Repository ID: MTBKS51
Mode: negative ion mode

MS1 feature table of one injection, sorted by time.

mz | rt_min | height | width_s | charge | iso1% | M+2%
104.928 | 0.29 | 3.0e0 | 8 | - | - | -
100.927 | 0.30 | 3.4e0 | 4 | - | - | -
178.978 | 0.30 | 7.7e0 | 4 | - | - | -
174.878 | 0.31 | 1.1e1 | 4 | - | - | -
262.861 | 0.32 | 1.2e1 | 3 | - | - | -
118.990 | 0.32 | 1.1e1 | 8 | - | - | -
114.937 | 0.32 | 4.1e0 | 5 | - | - | -
101.947 | 0.33 | 4.1e0 | 6 | - | - | -
116.926 | 0.35 | 3.3e1 | 6 | - | - | -
775.582 | 0.35 | 2.0e0 | 5 | - | - | -
145.934 | 0.36 | 8.7e0 | 4 | - | - | -
161.893 | 0.36 | 5.1e0 | 4 | - | - | -
229.018 | 0.36 | 4.1e0 | 4 | - | - | -
391.774 | 0.36 | 2.0e0 | 3 | - | - | -
103.921 | 0.37 | 1.3e1 | 6 | - | - | -
180.974 | 0.37 | 5.1e0 | 4 | - | - | -
218.866 | 0.38 | 1.0e1 | 5 | - | - | -
498.760 | 0.40 | 2.0e0 | 4 | - | - | -
118.944 | 0.41 | 4.1e0 | 3 | - | - | -
146.894 | 0.41 | 6.5e0 | 5 | - | - | -
138.011 | 0.42 | 3.0e0 | 6 | - | - | -
206.975 | 0.45 | 2.0e1 | 11 | - | - | -
105.936 | 0.46 | 2.0e0 | 4 | - | - | -
162.894 | 0.47 | 1.3e1 | 3 | - | - | -
115.914 | 0.47 | 5.1e0 | 6 | - | - | -
112.985 | 0.47 | 3.0e0 | 5 | - | - | -
116.927 | 0.49 | 3.4e1 | 18 | - | - | -
118.987 | 0.50 | 5.1e0 | 4 | - | - | -
275.797 | 0.50 | 3.0e0 | 5 | - | - | -
112.985 | 0.50 | 3.0e0 | 5 | - | - | -
116.930 | 0.51 | 3.3e1 | 11 | - | - | -
103.920 | 0.51 | 1.2e1 | 4 | - | - | -
159.892 | 0.51 | 1.1e1 | 4 | - | - | -
160.894 | 0.51 | 7.1e0 | 4 | - | - | -
102.945 | 0.52 | 2.8e1 | 5 | - | - | -
229.016 | 0.52 | 5.1e0 | 5 | - | - | -
180.975 | 0.52 | 5.1e0 | 4 | - | - | -
174.874 | 0.54 | 9.1e0 | 8 | - | - | -
270.869 | 0.54 | 5.1e0 | 7 | - | - | -
125.873 | 0.55 | 2.0e0 | 3 | - | - | -
307.858 | 0.57 | 4.1e0 | 5 | - | - | -
469.788 | 0.58 | 1.4e1 | 4 | - | - | -
138.013 | 0.58 | 2.0e0 | 6 | - | - | -
190.924 | 0.58 | 1.4e1 | 5 | - | - | -
183.015 | 0.59 | 1.7e1 | 7 | - | - | -
142.896 | 0.60 | 3.0e0 | 7 | - | - | -
206.967 | 0.62 | 1.7e1 | 3 | - | - | -
180.848 | 0.62 | 2.0e0 | 5 | - | - | -
102.949 | 0.63 | 3.1e1 | 8 | - | - | -
173.871 | 0.63 | 1.3e1 | 4 | - | - | -
217.809 | 0.63 | 2.0e0 | 4 | - | - | -
162.984 | 0.63 | 2.0e1 | 3 | - | - | -
158.896 | 0.64 | 5.1e0 | 3 | - | - | -
105.932 | 0.65 | 5.1e0 | 3 | - | - | -
235.928 | 0.66 | 8.1e0 | 4 | - | - | -
161.894 | 0.66 | 6.1e0 | 7 | - | - | -
159.893 | 0.66 | 6.1e0 | 3 | - | - | -
134.987 | 0.67 | 1.4e1 | 6 | - | - | -
118.990 | 0.67 | 1.1e1 | 7 | - | - | -
973.813 | 0.71 | 2.8e1 | 3 | - | - | -
420.891 | 0.71 | 2.8e1 | 2 | - | - | -
845.838 | 0.72 | 3.7e1 | 3 | - | - | -
406.902 | 0.72 | 2.8e1 | 3 | - | - | -
991.777 | 0.73 | 3.6e1 | 3 | - | - | -
572.849 | 0.73 | 2.9e1 | 2 | - | - | -
292.927 | 0.73 | 1.8e1 | 3 | - | - | -
102.985 | 0.74 | 3.4e1 | 4 | - | - | -
228.973 | 0.74 | 2.5e1 | 4 | - | - | -
118.965 | 0.74 | 2.4e1 | 2 | - | - | -
536.867 | 0.74 | 2.2e1 | 3 | - | - | -
175.963 | 0.74 | 1.2e1 | 4 | - | - | -
604.013 | 0.88 | 2.7e1 | 3 | - | - | -
367.109 | 0.88 | 1.9e1 | 3 | - | - | -
517.129 | 0.89 | 3.1e1 | 4 | - | - | -
176.933 | 0.89 | 2.2e1 | 4 | - | - | -
701.961 | 0.89 | 1.4e1 | 4 | - | - | -
362.719 | 0.91 | 3.6e1 | 3 | - | - | -
578.996 | 0.95 | 3.7e1 | 4 | - | - | -
280.035 | 0.95 | 3.0e1 | 3 | - | - | -
549.049 | 0.95 | 2.9e1 | 4 | - | - | -
958.082 | 0.95 | 2.6e1 | 2 | - | - | -
631.185 | 0.95 | 2.5e1 | 3 | - | - | -
763.049 | 0.96 | 3.4e1 | 4 | - | - | -
234.884 | 0.96 | 3.3e1 | 4 | - | - | -
713.925 | 0.96 | 2.9e1 | 6 | - | - | -
846.868 | 0.96 | 2.0e1 | 3 | - | - | -
165.907 | 0.97 | 3.6e1 | 7 | - | - | -
103.919 | 0.97 | 2.5e1 | 4 | - | - | -
143.000 | 1.00 | 3.0e1 | 6 | - | - | -
224.813 | 1.01 | 2.5e1 | 7 | - | - | -
188.858 | 1.01 | 9.8e0 | 7 | - | - | -
168.893 | 1.02 | 1.5e1 | 4 | - | - | -
270.845 | 1.02 | 1.4e1 | 3 | - | - | -
354.819 | 1.02 | 1.1e1 | 6 | - | - | -
383.773 | 1.03 | 2.8e1 | 8 | - | - | -
197.807 | 1.03 | 2.1e1 | 6 | - | - | -
160.840 | 1.03 | 1.6e1 | 5 | - | - | -
342.107 | 1.04 | 3.1e1 | 4 | - | - | -
178.838 | 1.04 | 1.2e1 | 5 | - | - | -
126.907 | 1.04 | 1.2e1 | 3 | - | - | -
117.927 | 1.04 | 6.7e0 | 7 | - | - | -
239.907 | 1.05 | 1.4e1 | 6 | - | - | -
617.964 | 1.06 | 3.0e1 | 4 | - | - | -
145.015 | 1.06 | 1.3e1 | 6 | - | - | -
196.894 | 1.06 | 1.1e1 | 4 | - | - | -
342.111 | 1.07 | 2.7e1 | 3 | - | - | -
179.056 | 1.07 | 2.3e1 | 4 | - | - | -
270.837 | 1.07 | 1.3e1 | 3 | - | - | -
134.870 | 1.07 | 1.2e1 | 5 | - | - | -
261.066 | 1.07 | 1.2e1 | 3 | - | - | -
103.915 | 1.07 | 1.0e1 | 4 | - | - | -
173.010 | 1.08 | 2.0e1 | 2 | - | - | -
549.054 | 1.08 | 1.2e1 | 5 | - | - | -
362.847 | 1.08 | 8.4e0 | 4 | - | - | -
111.008 | 1.08 | 8.1e0 | 4 | - | - | -
168.891 | 1.11 | 1.7e1 | 8 | - | - | -
286.812 | 1.12 | 2.2e1 | 4 | - | - | -
259.019 | 1.12 | 1.2e1 | 4 | - | - | -
162.894 | 1.12 | 1.1e1 | 6 | - | - | -
620.014 | 1.13 | 1.9e1 | 4 | - | - | -
323.031 | 1.13 | 1.6e1 | 4 | - | - | -
422.027 | 1.14 | 1.1e1 | 4 | - | - | -
145.062 | 1.14 | 4.1e0 | 5 | - | - | -
195.915 | 1.15 | 4.1e0 | 4 | - | - | -
503.162 | 1.16 | 1.6e1 | 4 | - | - | -
151.895 | 1.16 | 8.1e0 | 4 | - | - | -
112.985 | 1.18 | 1.7e1 | 4 | - | - | -
254.081 | 1.18 | 2.8e1 | 4 | - | - | -
146.042 | 1.18 | 1.1e1 | 6 | - | - | -
615.870 | 1.18 | 6.1e0 | 3 | - | - | -
156.891 | 1.18 | 6.1e0 | 4 | - | - | -
143.044 | 1.19 | 1.5e1 | 3 | - | - | -
330.032 | 1.19 | 6.1e0 | 4 | - | - | -
602.994 | 1.21 | 2.5e1 | 6 | - | - | -
457.965 | 1.21 | 2.4e1 | 4 | - | - | -
210.087 | 1.21 | 1.4e1 | 5 | - | - | -
308.075 | 1.21 | 1.3e1 | 7 | - | - | -
544.971 | 1.21 | 4.1e0 | 4 | - | - | -
132.864 | 1.21 | 4.1e0 | 5 | - | - | -
376.027 | 1.21 | 4.1e0 | 3 | - | - | -
117.931 | 1.23 | 8.1e0 | 3 | - | - | -
400.935 | 1.23 | 4.1e0 | 5 | - | - | -
183.018 | 1.23 | 1.5e1 | 9 | - | - | -
592.886 | 1.23 | 1.3e1 | 8 | - | - | -
499.856 | 1.23 | 4.1e0 | 5 | - | - | -
179.044 | 1.24 | 1.2e1 | 4 | - | - | -
129.021 | 1.24 | 8.6e0 | 4 | - | - | -
362.857 | 1.26 | 8.1e0 | 10 | - | - | -
315.876 | 1.26 | 4.9e0 | 5 | - | - | -
152.896 | 1.27 | 2.6e1 | 11 | - | - | -
452.037 | 1.27 | 2.0e1 | 4 | - | - | -
606.069 | 1.27 | 1.2e1 | 4 | - | - | -
604.049 | 1.27 | 9.1e0 | 6 | - | - | -
162.898 | 1.27 | 8.1e0 | 4 | - | - | -
250.842 | 1.27 | 4.1e0 | 4 | - | - | -
146.047 | 1.28 | 4.3e0 | 4 | - | - | -
317.950 | 1.28 | 3.0e0 | 4 | - | - | -
345.043 | 1.29 | 1.0e1 | 5 | - | - | -
115.922 | 1.29 | 6.1e0 | 6 | - | - | -
102.947 | 1.29 | 1.1e1 | 4 | - | - | -
629.876 | 1.30 | 5.1e0 | 3 | - | - | -
103.919 | 1.31 | 1.2e1 | 7 | - | - | -
163.066 | 1.31 | 1.1e1 | 5 | - | - | -
913.266 | 1.32 | 1.6e1 | 2 | - | - | -
620.004 | 1.33 | 1.5e1 | 6 | - | - | -
233.938 | 1.34 | 9.2e0 | 5 | - | - | -
314.999 | 1.34 | 7.1e0 | 4 | - | - | -
254.083 | 1.34 | 2.7e1 | 6 | - | - | -
392.052 | 1.34 | 2.4e1 | 4 | - | - | -
115.917 | 1.34 | 5.1e0 | 7 | - | - | -
486.006 | 1.35 | 1.5e1 | 3 | - | - | -
288.067 | 1.35 | 1.4e1 | 5 | - | - | -
168.887 | 1.36 | 1.0e1 | 7 | - | - | -
184.859 | 1.36 | 7.1e0 | 4 | - | - | -
787.037 | 1.37 | 1.8e1 | 4 | - | - | -
179.886 | 1.37 | 1.1e1 | 5 | - | - | -
248.838 | 1.38 | 1.3e1 | 4 | - | - | -
566.052 | 1.38 | 1.3e1 | 3 | - | - | -
546.879 | 1.39 | 1.4e1 | 6 | - | - | -
427.991 | 1.39 | 1.1e1 | 4 | - | - | -
116.013 | 1.39 | 7.1e0 | 7 | - | - | -
362.024 | 1.40 | 3.2e1 | 4 | - | - | -
740.021 | 1.40 | 1.2e1 | 3 | - | - | -
179.879 | 1.40 | 5.4e0 | 7 | - | - | -
758.004 | 1.40 | 3.1e1 | 8 | - | - | -
540.901 | 1.40 | 2.3e1 | 3 | - | - | -
1154.023 | 1.40 | 1.0e1 | 4 | - | - | -
161.986 | 1.41 | 3.3e1 | 10 | - | - | -
741.011 | 1.41 | 3.0e1 | 6 | - | - | -
248.844 | 1.41 | 1.8e1 | 7 | - | - | -
1026.143 | 1.42 | 3.0e1 | 5 | - | - | -
717.054 | 1.42 | 2.1e1 | 9 | - | - | -
102.951 | 1.42 | 7.1e0 | 4 | - | - | -
566.037 | 1.43 | 1.4e1 | 5 | - | - | -
308.076 | 1.44 | 3.4e1 | 3 | - | - | -
1028.094 | 1.44 | 1.3e1 | 6 | - | - | -
853.962 | 1.44 | 1.1e1 | 5 | - | - | -
183.014 | 1.44 | 1.0e1 | 4 | - | - | -
766.033 | 1.44 | 9.1e0 | 5 | - | - | -
437.045 | 1.44 | 7.6e0 | 4 | - | - | -
